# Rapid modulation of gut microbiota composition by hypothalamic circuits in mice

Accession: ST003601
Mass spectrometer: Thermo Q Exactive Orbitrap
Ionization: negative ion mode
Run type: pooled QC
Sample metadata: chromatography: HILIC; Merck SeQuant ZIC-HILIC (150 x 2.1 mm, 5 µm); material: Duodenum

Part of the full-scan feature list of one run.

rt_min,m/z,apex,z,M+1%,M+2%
25.13,96.9611,5.7e4,-,-,-
25.13,158.9921,4.5e4,-,-,-
25.13,245.9031,3.9e4,-,-,-
25.13,159.8877,3.2e4,-,-,-
25.18,68.9958,4.8e5,-,-,-
25.24,91.0277,4.1e5,-,-,-
25.24,90.9825,2.1e5,-,-,-
25.24,117.0571,7.5e4,-,-,-
25.24,113.0257,4.6e4,-,-,-
25.24,201.9068,4.3e4,-,-,-
25.24,242.8994,3.7e4,-,-,-
25.24,68.0142,3.4e4,-,-,-
25.24,145.0630,3.0e4,-,-,-
25.24,191.9294,2.9e4,-,-,-
25.29,164.0726,4.6e4,-,-,-
25.35,157.9717,3.7e4,-,-,-
25.35,333.8651,3.4e4,-,-,-
25.40,157.0128,2.2e5,-,-,-
25.40,146.9732,7.2e4,-,-,-
25.40,238.9319,5.5e4,-,-,-
25.40,343.8936,4.8e4,-,-,-
25.40,116.9084,3.9e4,-,-,-
25.40,188.8586,3.3e4,-,-,-
25.40,187.0985,2.4e4,-,-,-
25.45,240.9024,1.5e5,-,-,-
25.45,235.9264,5.8e4,-,-,-
25.45,96.9611,5.6e4,-,-,-
25.45,316.8745,4.8e4,-,-,-
25.45,136.0357,4.3e4,-,-,-
25.51,90.9815,3.9e5,-,-,-
25.51,182.9805,9.5e4,-,-,-
25.51,183.0003,5.6e4,-,-,-
25.51,295.2278,3.1e4,-,-,-
25.56,375.2752,5.1e4,-,-,-
25.56,176.8442,3.4e4,-,-,-
25.61,209.9495,8.9e4,-,-,-
25.61,148.0449,3.6e4,-,-,-
25.67,224.9998,4.8e4,-,-,-
25.67,120.9022,3.0e4,-,-,-
25.67,194.9064,2.9e4,-,-,-
